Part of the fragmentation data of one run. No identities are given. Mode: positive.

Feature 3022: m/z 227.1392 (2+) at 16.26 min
(70.6964,1), (78.9727,1), (79.0003,1), (82.5250,1), (82.5541,1), (86.3640,1), (90.3878,1), (94.6500,1), (94.7408,1), (94.7475,1), (107.8815,2), (122.0843,10), (131.6565,1), (135.0914,2), (136.0997,2), (137.1072,21), (153.5554,2), (227.1389,100)

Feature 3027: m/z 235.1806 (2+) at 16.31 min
(58.0661,7), (86.0971,100), (235.1807,50)

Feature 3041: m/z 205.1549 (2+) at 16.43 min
(56.0504,5), (64.4153,2), (72.7654,2), (72.7706,2), (72.7792,2), (75.8917,2), (75.8979,2), (75.9785,2), (79.3170,2), (84.0815,86), (86.6961,2), (107.8791,2), (110.3427,2), (130.0864,66), (142.1230,2), (154.1874,2), (160.1334,3), (205.1547,100)

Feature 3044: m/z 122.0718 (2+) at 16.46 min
(58.0662,14), (60.0452,8), (61.0293,5), (68.0503,30), (69.0344,36), (72.4829,4), (75.5351,4), (75.5865,5), (75.6255,4), (78.8545,5), (81.0455,68), (86.0607,42), (86.3646,5), (87.0449,15), (90.2409,5), (104.0711,100), (105.0554,11), (122.0717,98)

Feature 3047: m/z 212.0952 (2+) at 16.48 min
(58.0661,5), (59.0500,1), (72.0814,4), (88.0764,2), (90.0919,2), (123.0112,3), (168.0690,1), (195.1126,1), (212.0951,100)

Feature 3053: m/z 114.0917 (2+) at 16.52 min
(55.0552,1), (68.0503,2), (69.0709,7), (72.0456,1), (72.0814,1), (72.1520,1), (75.0374,1), (77.9356,1), (78.3564,1), (78.5656,1), (79.0549,7), (81.8478,1), (81.8749,1), (83.0862,1), (85.6356,1), (96.0814,6), (97.0656,1), (114.0918,100)

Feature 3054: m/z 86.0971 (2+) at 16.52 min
(69.0707,7), (69.4065,1), (72.3010,1), (72.3103,1), (72.3259,1), (72.3675,2), (75.4174,1), (75.4389,1), (75.4599,1), (77.9387,1), (78.7520,1), (78.7987,1), (78.8237,1), (82.2939,1), (82.3384,1), (82.3433,1), (86.0971,100), (99.1662,1)

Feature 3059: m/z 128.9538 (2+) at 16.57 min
(54.1260,2), (62.9826,21), (72.7521,2), (72.8311,2), (75.8688,2), (75.8773,2), (77.8174,2), (79.2035,2), (79.2119,2), (79.2552,2), (79.3070,2), (82.7628,3), (82.8188,2), (84.0813,2), (86.3608,2), (107.8772,2), (111.3425,2), (128.9537,100)

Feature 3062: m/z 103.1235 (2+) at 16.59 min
(69.0708,7), (72.6501,2), (86.0971,100), (94.9358,2)

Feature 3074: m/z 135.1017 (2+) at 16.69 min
(66.0346,36), (72.7568,36), (72.7614,32), (72.8144,33), (73.0655,100), (75.8926,32), (77.9411,32), (79.1667,35), (79.2058,35), (79.2121,32), (79.2253,31), (79.2302,33), (82.7606,35), (82.7825,32), (86.5241,36), (125.0712,39), (132.1124,31), (154.0912,36)

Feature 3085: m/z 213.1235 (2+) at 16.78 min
(72.4661,1), (75.5848,1), (78.8784,1), (78.9040,2), (82.4201,1), (82.4471,1), (86.2109,1), (86.2341,1), (86.2399,2), (86.3646,1), (88.0760,2), (107.8812,1), (108.0686,7), (122.0842,5), (123.0919,30), (135.0920,1), (153.1017,6), (213.1232,100)

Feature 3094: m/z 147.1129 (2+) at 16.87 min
(54.1262,8), (72.7686,8), (72.7821,10), (75.8252,9), (75.9149,10), (75.9423,8), (79.1667,9), (79.1936,9), (79.2209,9), (79.2489,10), (84.0815,100), (86.5549,10), (86.5605,8), (86.6178,10), (86.6236,7), (96.2219,8), (129.1026,9), (130.0865,55)

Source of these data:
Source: Homo sapiens
Mass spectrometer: Thermo Q Exactive HF hybrid Orbitrap
Run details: material: feces; clinical group: not peanut allergic (tolerant); chromatography: HILIC; SeQuant ZIC-pHILIC (150 x 2.1 mm,5um); allergic infant: Tolerant 8 yrs
Dataset: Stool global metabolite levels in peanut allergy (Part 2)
